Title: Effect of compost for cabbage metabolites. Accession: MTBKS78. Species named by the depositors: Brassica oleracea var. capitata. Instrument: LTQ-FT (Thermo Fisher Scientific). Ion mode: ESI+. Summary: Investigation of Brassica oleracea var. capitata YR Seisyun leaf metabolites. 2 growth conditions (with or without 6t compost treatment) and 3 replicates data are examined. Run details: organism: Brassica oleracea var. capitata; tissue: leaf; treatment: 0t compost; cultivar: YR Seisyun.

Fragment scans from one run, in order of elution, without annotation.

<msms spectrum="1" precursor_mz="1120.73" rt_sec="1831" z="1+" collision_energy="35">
<mz_values>541.36 604.33 651.57 671.36 777.80 819.71 877.36 879.59 893.06 941.13 988.05 989.98 994.60 1007.74 1010.78 1077.65 1088.40 1093.64</mz_values>
<intensity_values>10 11 10 12 35 27 32 14 14 10 10 53 23 56 49 11 16 100</intensity_values>
</msms>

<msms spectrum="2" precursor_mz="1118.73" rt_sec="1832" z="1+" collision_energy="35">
<mz_values>397.42 650.11 779.67 857.42 895.28 1056.88 1100.25</mz_values>
<intensity_values>49 37 100 79 32 60 96</intensity_values>
</msms>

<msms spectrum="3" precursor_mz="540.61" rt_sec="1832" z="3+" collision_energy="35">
<mz_values>363.04 366.06 378.51 379.92 399.28 408.49 456.98 471.90 477.33 479.40 482.49 494.96 498.50 504.56 521.85 576.92 649.53 736.56</mz_values>
<intensity_values>20 34 49 46 33 38 65 31 11 43 83 24 32 26 35 12 62 100</intensity_values>
</msms>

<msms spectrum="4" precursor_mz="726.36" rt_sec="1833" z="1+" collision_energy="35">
<mz_values>207.23 381.05 383.57 444.90 462.37 465.10 529.33 552.24 567.40 608.26 609.27 613.68 614.65 627.42 672.56 681.51 702.86 707.90</mz_values>
<intensity_values>10 10 13 11 11 13 11 11 10 21 100 31 39 45 14 19 17 32</intensity_values>
</msms>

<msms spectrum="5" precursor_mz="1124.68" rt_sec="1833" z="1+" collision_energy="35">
<mz_values>994.62 995.71 1065.67 1066.64 1105.70 1106.78</mz_values>
<intensity_values>7 6 100 93 24 23</intensity_values>
</msms>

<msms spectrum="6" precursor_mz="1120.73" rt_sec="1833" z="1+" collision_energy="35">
<mz_values>560.32 646.08 676.05 724.62 738.45 768.81 808.45 811.66 863.60 878.26 939.41 990.08 992.70 1010.49 1077.78 1078.87 1093.84 1102.51</mz_values>
<intensity_values>11 50 12 18 6 32 17 11 13 7 16 100 13 17 22 20 57 13</intensity_values>
</msms>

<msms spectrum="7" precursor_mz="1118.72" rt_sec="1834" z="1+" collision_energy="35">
<mz_values>507.79 552.20 801.25 899.40 971.18 1100.37</mz_values>
<intensity_values>19 56 23 81 100 82</intensity_values>
</msms>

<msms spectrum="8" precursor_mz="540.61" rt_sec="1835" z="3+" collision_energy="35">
<mz_values>284.45 329.44 341.53 343.08 346.27 373.56 405.51 431.24 482.12 496.22 523.18 584.28 679.68 728.74 736.53 737.20 935.39 995.81</mz_values>
<intensity_values>24 9 11 7 6 17 21 10 6 12 17 7 12 10 100 39 10 16</intensity_values>
</msms>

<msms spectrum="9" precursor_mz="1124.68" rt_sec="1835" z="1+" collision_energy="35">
<mz_values>994.53 995.67 1065.69 1066.65 1105.69 1106.75</mz_values>
<intensity_values>8 6 100 85 23 22</intensity_values>
</msms>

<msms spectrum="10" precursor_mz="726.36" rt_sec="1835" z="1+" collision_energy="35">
<mz_values>414.09 443.47 534.30 563.85 583.33 593.60 608.67 609.43 613.44 614.28 627.38 628.69 649.43 654.37 690.95 698.23 707.62 708.39</mz_values>
<intensity_values>21 11 21 14 12 16 19 52 25 13 100 30 23 24 16 21 31 17</intensity_values>
</msms>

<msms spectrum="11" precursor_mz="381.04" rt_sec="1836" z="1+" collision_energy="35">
<mz_values>311.94 312.96</mz_values>
<intensity_values>32 100</intensity_values>
</msms>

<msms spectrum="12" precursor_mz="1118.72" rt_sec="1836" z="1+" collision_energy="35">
<mz_values>400.47 766.12 817.69 834.49 869.01 875.74 956.25 970.74 1086.45 1091.35 1100.42</mz_values>
<intensity_values>27 44 59 37 7 14 56 42 100 19 14</intensity_values>
</msms>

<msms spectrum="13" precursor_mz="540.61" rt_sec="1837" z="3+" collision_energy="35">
<mz_values>238.40 254.12 347.31 357.29 372.67 390.23 409.41 420.00 466.48 474.09 477.33 482.66 494.37 502.91 509.10 518.73 523.28 994.88</mz_values>
<intensity_values>19 18 42 21 27 28 28 25 44 25 46 48 46 51 27 23 100 59</intensity_values>
</msms>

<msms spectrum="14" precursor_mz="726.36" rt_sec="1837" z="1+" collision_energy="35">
<mz_values>333.46 410.18 413.55 420.55 424.34 462.88 497.10 545.07 606.19 608.36 609.31 627.40 628.29 646.74 691.55 703.11 707.36 708.53</mz_values>
<intensity_values>33 19 30 19 22 17 23 18 23 23 45 100 25 17 16 25 96 45</intensity_values>
</msms>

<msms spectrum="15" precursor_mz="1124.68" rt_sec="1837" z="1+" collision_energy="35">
<mz_values>994.54 995.70 1065.69 1066.64 1095.66 1096.72 1105.70 1106.66</mz_values>
<intensity_values>6 7 100 98 4 4 23 26</intensity_values>
</msms>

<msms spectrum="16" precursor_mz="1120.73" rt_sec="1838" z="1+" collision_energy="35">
<mz_values>570.57 592.74 647.19 749.79 765.42 768.58 785.50 878.13 879.54 912.57 937.68 948.75 989.93 1006.62 1007.57 1023.63 1063.24 1093.57</mz_values>
<intensity_values>36 20 19 27 26 42 18 35 20 19 22 33 100 35 35 20 22 83</intensity_values>
</msms>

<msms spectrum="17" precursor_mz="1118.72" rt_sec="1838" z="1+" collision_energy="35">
<mz_values>648.97 768.63 795.57 955.05 956.16 1018.27 1090.81</mz_values>
<intensity_values>100 44 29 80 86 26 75</intensity_values>
</msms>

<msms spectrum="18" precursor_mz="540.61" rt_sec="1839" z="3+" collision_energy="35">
<mz_values>295.36 297.47 306.18 310.29 364.29 405.30 480.84 496.98 503.42 505.47 506.26 513.24 513.88 522.24 523.33 533.41 666.48 736.29</mz_values>
<intensity_values>18 20 44 10 15 28 14 65 27 22 30 37 19 100 45 23 29 37</intensity_values>
</msms>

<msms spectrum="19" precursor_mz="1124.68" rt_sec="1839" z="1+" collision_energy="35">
<mz_values>994.64 995.67 1065.66 1066.66 1105.71 1106.65</mz_values>
<intensity_values>7 6 100 81 23 20</intensity_values>
</msms>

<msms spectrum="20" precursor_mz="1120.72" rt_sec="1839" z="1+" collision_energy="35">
<mz_values>570.61 651.49 654.33 722.30 778.02 810.99 836.60 863.48 878.08 879.52 920.47 964.73 989.74 994.69 1007.67 1010.28 1015.81 1093.80</mz_values>
<intensity_values>36 37 26 25 38 60 22 27 22 28 26 32 95 30 100 69 24 78</intensity_values>
</msms>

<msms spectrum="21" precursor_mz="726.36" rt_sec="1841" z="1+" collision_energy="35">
<mz_values>329.42 338.94 408.99 457.21 465.56 475.19 490.18 545.89 551.59 609.30 612.51 627.45 628.66 636.66 679.64 681.28 707.53 708.40</mz_values>
<intensity_values>22 17 17 17 24 18 18 22 24 100 16 63 44 24 28 26 28 33</intensity_values>
</msms>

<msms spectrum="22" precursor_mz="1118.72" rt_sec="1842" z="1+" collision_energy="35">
<mz_values>704.78 794.33 850.36 868.03 956.56 1015.81 1069.42 1075.09 1084.56 1099.92 1100.72</mz_values>
<intensity_values>24 67 32 29 39 100 72 17 37 57 48</intensity_values>
</msms>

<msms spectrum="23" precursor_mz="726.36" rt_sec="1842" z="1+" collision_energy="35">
<mz_values>289.40 333.35 369.30 408.52 469.25 486.32 508.95 564.17 609.31 625.61 627.38 628.04 628.69 658.47 682.28 685.48 707.27 708.49</mz_values>
<intensity_values>12 11 18 27 16 13 35 16 81 15 97 37 11 41 13 14 100 37</intensity_values>
</msms>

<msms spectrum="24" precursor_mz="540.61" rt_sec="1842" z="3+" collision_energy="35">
<mz_values>209.32 227.19 361.30 373.28 379.33 404.97 441.19 450.85 460.41 467.56 480.51 509.51 515.54 522.17 736.58 801.54 822.53 1048.68</mz_values>
<intensity_values>41 30 33 54 35 28 18 25 46 48 33 68 43 100 43 18 32 33</intensity_values>
</msms>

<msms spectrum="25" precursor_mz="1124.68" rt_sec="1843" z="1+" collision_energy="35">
<mz_values>994.62 995.63 1065.68 1066.64 1105.63 1106.62</mz_values>
<intensity_values>8 6 100 99 23 23</intensity_values>
</msms>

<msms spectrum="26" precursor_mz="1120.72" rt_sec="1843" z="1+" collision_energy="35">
<mz_values>352.36 675.07 747.56 765.41 766.01 778.00 820.50 871.74 890.05 945.28 948.70 958.78 963.62 1007.65 1010.80 1077.67 1093.71 1103.71</mz_values>
<intensity_values>30 22 33 27 21 45 33 43 35 21 32 24 25 53 80 46 100 39</intensity_values>
</msms>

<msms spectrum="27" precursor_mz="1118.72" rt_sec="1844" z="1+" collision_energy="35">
<mz_values>485.55 486.29 531.36 610.48 665.08 681.52 751.68 885.56 929.44 974.10 1008.60 1022.99</mz_values>
<intensity_values>36 31 46 50 81 100 40 52 29 83 42 58</intensity_values>
</msms>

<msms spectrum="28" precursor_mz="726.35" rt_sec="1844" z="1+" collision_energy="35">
<mz_values>237.78 351.34 411.77 424.53 485.48 504.99 607.95 609.23 613.24 627.59 628.72 651.46 668.34 670.57 689.00 690.81 706.77 707.72</mz_values>
<intensity_values>23 21 48 45 22 42 56 100 64 97 81 21 28 26 33 64 70 47</intensity_values>
</msms>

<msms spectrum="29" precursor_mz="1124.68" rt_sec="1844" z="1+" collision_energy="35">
<mz_values>994.62 995.66 1065.62 1066.62 1096.63 1105.66 1106.62</mz_values>
<intensity_values>6 8 84 100 5 20 26</intensity_values>
</msms>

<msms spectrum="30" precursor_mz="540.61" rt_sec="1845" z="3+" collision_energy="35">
<mz_values>329.38 332.15 367.42 379.17 394.05 447.20 453.23 471.13 473.85 496.76 497.82 522.51 523.51 597.17 626.36 736.41 808.41 1003.56</mz_values>
<intensity_values>7 16 5 23 11 10 14 15 23 13 14 14 17 24 21 100 38 8</intensity_values>
</msms>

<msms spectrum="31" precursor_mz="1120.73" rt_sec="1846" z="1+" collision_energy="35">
<mz_values>432.32 651.36 654.31 863.58 877.71 879.32 890.26 912.65 964.61 990.03 994.57 1001.90 1007.60 1010.71 1039.57 1062.35 1093.65 1102.50</mz_values>
<intensity_values>13 31 14 12 16 17 15 13 34 40 27 28 41 12 14 19 100 13</intensity_values>
</msms>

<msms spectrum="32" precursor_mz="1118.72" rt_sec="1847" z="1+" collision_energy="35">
<mz_values>515.41 665.37 794.41 801.82 875.67 1042.54 1083.14</mz_values>
<intensity_values>28 37 33 61 25 31 100</intensity_values>
</msms>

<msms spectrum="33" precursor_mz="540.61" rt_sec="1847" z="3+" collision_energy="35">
<mz_values>259.34 455.24 457.12 491.72 509.18 522.35 582.56 679.87 736.69</mz_values>
<intensity_values>5 10 7 12 5 5 5 5 100</intensity_values>
</msms>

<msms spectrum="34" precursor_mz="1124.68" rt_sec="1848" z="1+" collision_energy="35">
<mz_values>994.58 995.67 1065.69 1066.64 1105.67 1106.69</mz_values>
<intensity_values>8 6 100 84 23 21</intensity_values>
</msms>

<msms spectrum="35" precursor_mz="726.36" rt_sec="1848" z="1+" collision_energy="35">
<mz_values>264.44 347.22 384.12 478.47 495.14 498.22 608.18 609.53 613.42 627.40 629.39 639.62 651.30 659.01 683.19 693.25 698.46 708.32</mz_values>
<intensity_values>14 15 34 25 12 13 25 100 26 77 20 21 23 12 30 16 23 43</intensity_values>
</msms>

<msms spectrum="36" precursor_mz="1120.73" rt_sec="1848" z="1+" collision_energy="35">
<mz_values>422.41 425.43 540.47 722.21 777.12 784.45 796.64 857.90 879.72 889.92 928.39 964.51 966.97 990.01 994.71 1007.74 1077.83 1093.78</mz_values>
<intensity_values>25 16 32 31 28 21 17 17 73 76 35 44 22 75 67 100 29 21</intensity_values>
</msms>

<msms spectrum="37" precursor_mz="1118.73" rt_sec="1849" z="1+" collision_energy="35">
<mz_values>343.54 502.45 646.53 666.10 668.56 701.57 775.51</mz_values>
<intensity_values>8 8 12 100 19 14 8</intensity_values>
</msms>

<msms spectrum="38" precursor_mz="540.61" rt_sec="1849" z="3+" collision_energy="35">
<mz_values>285.00 304.99 353.03 360.99 393.06 395.41 409.25 427.11 442.51 443.51 449.88 459.42 485.21 489.86 513.12 522.24 523.43 626.39</mz_values>
<intensity_values>20 64 31 36 57 38 28 24 39 41 29 21 100 41 86 45 97 25</intensity_values>
</msms>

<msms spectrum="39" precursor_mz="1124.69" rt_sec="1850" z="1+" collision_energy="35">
<mz_values>994.57 995.61 1065.68 1066.67 1105.70 1106.69</mz_values>
<intensity_values>7 7 85 100 19 25</intensity_values>
</msms>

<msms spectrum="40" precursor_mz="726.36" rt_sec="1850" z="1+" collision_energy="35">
<mz_values>277.29 521.29 528.26 564.36 609.34 613.27 627.36 628.45 637.44 644.23 650.33 652.27 656.22 682.37 690.32 694.28 707.50 708.47</mz_values>
<intensity_values>13 17 17 17 42 37 100 12 23 13 10 10 11 11 21 15 36 28</intensity_values>
</msms>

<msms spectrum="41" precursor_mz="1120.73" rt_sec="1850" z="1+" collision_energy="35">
<mz_values>555.28 640.47 678.22 765.36 781.42 808.50 836.65 878.46 879.44 914.10 922.44 948.49 964.50 990.03 1007.65 1065.80 1093.54 1103.36</mz_values>
<intensity_values>11 12 29 14 15 39 22 13 54 20 26 16 33 100 44 16 32 35</intensity_values>
</msms>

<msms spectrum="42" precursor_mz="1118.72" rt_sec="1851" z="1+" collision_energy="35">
<mz_values>429.15 583.14 600.18 682.25 776.00 794.16 853.06 1058.58 1064.20 1082.87 1100.70</mz_values>
<intensity_values>100 33 78 43 41 21 59 74 23 37 73</intensity_values>
</msms>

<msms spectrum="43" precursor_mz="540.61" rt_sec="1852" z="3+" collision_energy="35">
<mz_values>226.31 263.28 269.47 286.75 368.04 392.04 416.44 472.24 476.13 496.00 512.16 523.22 526.25 528.99 720.54 726.82 736.38 809.66</mz_values>
<intensity_values>10 13 14 10 20 23 11 15 48 15 16 13 16 10 36 24 100 32</intensity_values>
</msms>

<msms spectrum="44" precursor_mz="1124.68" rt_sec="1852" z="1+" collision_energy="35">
<mz_values>994.60 995.71 1038.69 1065.67 1066.64 1105.66 1106.59</mz_values>
<intensity_values>7 7 5 95 100 22 27</intensity_values>
</msms>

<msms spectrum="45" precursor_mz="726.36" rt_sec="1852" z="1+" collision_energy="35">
<mz_values>317.23 336.21 339.46 371.41 384.27 427.27 515.24 546.39 554.88 563.82 591.14 609.09 627.38 628.32 644.58 689.88 694.02 707.65</mz_values>
<intensity_values>20 18 23 19 26 26 20 26 31 30 19 100 84 47 32 21 40 79</intensity_values>
</msms>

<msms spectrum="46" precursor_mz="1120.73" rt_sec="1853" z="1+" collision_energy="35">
<mz_values>655.37 697.62 778.17 785.18 819.55 858.14 877.90 879.68 900.87 964.37 976.78 990.09 1007.76 1010.63 1022.01 1036.24 1093.26 1102.22</mz_values>
<intensity_values>18 31 25 28 28 19 19 15 100 37 17 24 54 20 14 23 27 48</intensity_values>
</msms>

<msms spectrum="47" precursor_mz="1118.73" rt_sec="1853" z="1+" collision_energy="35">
<mz_values>514.45 776.45 917.81 956.25 1000.23 1091.18</mz_values>
<intensity_values>53 35 52 100 12 33</intensity_values>
</msms>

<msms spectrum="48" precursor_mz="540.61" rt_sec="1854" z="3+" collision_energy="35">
<mz_values>176.91 291.15 301.25 327.17 341.72 384.35 398.27 409.18 439.80 451.13 459.80 472.01 483.40 485.46 522.35 523.43 736.18 1164.63</mz_values>
<intensity_values>25 34 40 36 28 43 27 35 25 41 33 46 27 81 100 35 89 80</intensity_values>
</msms>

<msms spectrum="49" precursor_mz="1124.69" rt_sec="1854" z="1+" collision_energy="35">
<mz_values>994.60 995.71 1065.69 1066.65 1105.67 1106.68</mz_values>
<intensity_values>7 8 77 100 17 26</intensity_values>
</msms>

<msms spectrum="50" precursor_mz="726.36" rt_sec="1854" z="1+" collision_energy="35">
<mz_values>387.39 431.14 453.42 541.59 551.03 563.25 564.01 609.33 613.81 627.33 639.06 643.57 652.03 685.71 702.45 707.38 708.56 719.00</mz_values>
<intensity_values>12 18 15 17 22 13 21 100 17 51 27 16 18 19 44 22 18 14</intensity_values>
</msms>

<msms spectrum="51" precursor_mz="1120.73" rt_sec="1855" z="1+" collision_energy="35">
<mz_values>645.95 765.09 778.08 781.22 830.42 836.32 862.43 879.63 890.25 940.44 990.22 994.53 1010.49 1051.40 1062.54 1077.57 1092.78 1093.70</mz_values>
<intensity_values>29 17 19 34 36 39 20 16 26 19 86 18 56 30 25 37 59 100</intensity_values>
</msms>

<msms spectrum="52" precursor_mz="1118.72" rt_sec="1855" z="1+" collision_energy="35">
<mz_values>500.18 817.07 890.30 938.40 956.32 1075.95 1090.19 1098.68 1100.54</mz_values>
<intensity_values>46 30 20 62 18 77 98 68 100</intensity_values>
</msms>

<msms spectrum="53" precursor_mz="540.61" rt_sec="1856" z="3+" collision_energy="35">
<mz_values>283.20 287.09 319.17 355.88 378.07 385.10 413.26 446.75 457.92 483.08 485.56 495.14 504.58 522.52 523.34 624.94 736.44 791.41</mz_values>
<intensity_values>17 20 19 26 42 49 37 13 10 86 24 39 18 29 59 32 100 28</intensity_values>
</msms>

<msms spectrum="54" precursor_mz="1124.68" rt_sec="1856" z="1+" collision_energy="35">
<mz_values>994.60 995.63 1037.64 1038.59 1065.70 1066.65 1095.62 1105.70 1106.70</mz_values>
<intensity_values>7 7 5 5 92 100 4 19 25</intensity_values>
</msms>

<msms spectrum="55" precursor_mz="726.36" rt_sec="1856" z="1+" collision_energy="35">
<mz_values>242.34 281.36 371.44 409.37 470.31 550.31 563.48 564.57 566.49 608.84 609.50 613.36 627.32 636.43 646.42 688.47 707.59 708.36</mz_values>
<intensity_values>9 16 10 16 11 12 17 7 12 20 39 52 100 12 15 19 66 33</intensity_values>
</msms>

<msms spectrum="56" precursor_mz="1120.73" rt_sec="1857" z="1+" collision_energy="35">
<mz_values>405.18 556.32 764.74 765.73 854.85 876.21 878.46 890.33 961.13 988.51 990.00 992.49 1007.56 1010.66 1017.68 1062.64 1093.10 1093.80</mz_values>
<intensity_values>29 23 18 33 17 24 24 33 18 22 84 25 100 29 24 38 66 58</intensity_values>
</msms>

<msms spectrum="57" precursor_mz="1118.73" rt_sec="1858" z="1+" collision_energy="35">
<mz_values>606.34 609.22 619.59 654.92 667.87 795.62 906.19 910.50 1020.81 1059.61 1100.30</mz_values>
<intensity_values>37 13 16 24 39 67 18 11 15 100 55</intensity_values>
</msms>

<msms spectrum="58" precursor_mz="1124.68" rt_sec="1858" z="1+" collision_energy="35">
<mz_values>994.59 995.68 1065.64 1066.60 1096.57 1105.65 1106.74</mz_values>
<intensity_values>7 8 88 100 4 20 26</intensity_values>
</msms>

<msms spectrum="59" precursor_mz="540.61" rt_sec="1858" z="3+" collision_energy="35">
<mz_values>232.29 280.67 301.20 311.42 312.30 344.18 366.39 386.30 462.20 464.26 465.60 471.74 484.36 508.77 512.12 520.39 522.17 522.99</mz_values>
<intensity_values>47 27 18 44 26 29 22 48 18 64 33 30 26 39 64 18 100 98</intensity_values>
</msms>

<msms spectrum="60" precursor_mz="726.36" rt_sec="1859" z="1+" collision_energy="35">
<mz_values>309.16 367.25 390.06 440.96 477.94 514.18 545.31 595.16 608.42 609.51 613.41 627.51 628.54 636.82 646.73 650.45 667.31 708.11</mz_values>
<intensity_values>19 15 14 13 16 30 27 52 26 46 84 37 17 13 15 22 19 100</intensity_values>
</msms>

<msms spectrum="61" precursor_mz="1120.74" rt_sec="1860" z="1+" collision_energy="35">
<mz_values>480.23 569.60 620.44 654.19 655.69 778.16 798.31 801.81 811.21 835.88 949.02 964.45 990.19 1007.77 1010.24 1026.00 1074.19 1093.63</mz_values>
<intensity_values>11 23 14 18 19 50 51 19 25 14 39 20 43 47 21 15 23 100</intensity_values>
</msms>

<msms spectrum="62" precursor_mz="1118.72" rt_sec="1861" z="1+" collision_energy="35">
<mz_values>485.36 621.36 623.40 794.76 823.13 844.76 858.64 930.51 954.54 956.30 1038.28 1042.31 1098.70</mz_values>
<intensity_values>39 42 32 85 100 59 41 33 25 49 96 100 30</intensity_values>
</msms>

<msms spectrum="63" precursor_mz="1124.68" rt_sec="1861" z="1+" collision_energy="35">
<mz_values>994.75 995.71 1065.65 1066.63 1105.67 1106.69</mz_values>
<intensity_values>5 7 49 100 11 26</intensity_values>
</msms>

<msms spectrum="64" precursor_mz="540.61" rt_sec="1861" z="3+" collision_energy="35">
<mz_values>228.22 360.22 368.05 379.25 393.14 408.43 447.26 453.49 471.98 474.83 499.62 512.24 518.89 520.34 522.25 523.32 736.76 1293.72</mz_values>
<intensity_values>30 36 28 43 34 32 27 24 26 83 20 44 84 21 29 100 28 92</intensity_values>
</msms>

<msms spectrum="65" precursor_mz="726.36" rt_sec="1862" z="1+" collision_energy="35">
<mz_values>277.26 330.03 384.25 409.35 448.40 553.58 564.32 608.95 609.65 613.47 626.41 627.41 628.11 665.55 671.14 692.59 707.41 708.41</mz_values>
<intensity_values>10 18 17 11 16 15 16 54 23 38 12 100 16 12 11 16 48 68</intensity_values>
</msms>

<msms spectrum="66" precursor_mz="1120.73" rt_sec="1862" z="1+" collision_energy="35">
<mz_values>745.82 778.15 863.46 879.36 892.42 939.76 990.08 994.65 1006.65 1007.56 1008.36 1010.67 1034.72 1046.76 1077.75 1084.17 1093.66 1102.62</mz_values>
<intensity_values>18 20 15 25 18 23 79 23 18 50 17 45 25 17 21 17 100 43</intensity_values>
</msms>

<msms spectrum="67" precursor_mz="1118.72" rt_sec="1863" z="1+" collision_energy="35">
<mz_values>542.47 598.48 631.39 902.47 938.41 956.72 987.38 1077.74 1082.21 1100.23 1100.87</mz_values>
<intensity_values>7 16 10 54 27 58 31 52 56 100 17</intensity_values>
</msms>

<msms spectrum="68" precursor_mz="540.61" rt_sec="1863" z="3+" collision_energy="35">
<mz_values>157.25 310.22 360.21 366.06 380.38 422.27 462.61 467.43 471.22 482.48 496.53 498.95 522.50 523.31 524.30 540.56 582.74 679.93</mz_values>
<intensity_values>12 13 38 37 35 23 30 50 12 16 19 16 40 100 12 15 31 35</intensity_values>
</msms>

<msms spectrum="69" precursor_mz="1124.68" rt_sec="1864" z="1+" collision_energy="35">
<mz_values>994.58 995.65 1038.68 1065.63 1066.64 1105.63 1106.60</mz_values>
<intensity_values>7 7 4 77 100 18 26</intensity_values>
</msms>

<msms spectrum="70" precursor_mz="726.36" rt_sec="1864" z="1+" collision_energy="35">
<mz_values>470.02 503.81 553.73 554.82 564.02 567.47 608.31 609.30 613.01 613.63 627.63 628.33 644.43 650.48 654.21 679.90 707.78 708.40</mz_values>
<intensity_values>28 73 24 25 77 30 28 100 29 41 78 26 36 21 23 40 40 19</intensity_values>
</msms>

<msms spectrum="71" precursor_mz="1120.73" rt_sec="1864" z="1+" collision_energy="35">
<mz_values>651.50 718.52 722.03 767.93 781.44 862.75 863.61 868.56 890.11 963.83 964.68 990.02 994.70 1007.76 1010.59 1023.95 1092.80 1093.57</mz_values>
<intensity_values>29 46 36 49 12 23 12 12 25 14 36 30 20 59 76 21 20 100</intensity_values>
</msms>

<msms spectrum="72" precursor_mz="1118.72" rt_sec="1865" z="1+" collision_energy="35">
<mz_values>500.38 551.59 609.38 633.52 662.41 678.58 742.81 877.14 954.98 987.30 1100.81</mz_values>
<intensity_values>67 47 37 18 73 80 21 86 51 58 100</intensity_values>
</msms>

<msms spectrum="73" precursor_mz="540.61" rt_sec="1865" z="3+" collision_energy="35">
<mz_values>237.98 241.59 312.29 317.19 327.24 366.09 378.43 380.30 396.91 438.94 458.64 496.88 522.47 523.24 523.92 525.77 637.20 808.42</mz_values>
<intensity_values>12 22 28 31 17 12 33 16 15 12 12 38 69 100 16 28 14 17</intensity_values>
</msms>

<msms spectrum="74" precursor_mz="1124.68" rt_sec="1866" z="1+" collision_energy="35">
<mz_values>994.60 995.69 1065.69 1066.65 1105.65 1106.64</mz_values>
<intensity_values>6 6 83 100 18 24</intensity_values>
</msms>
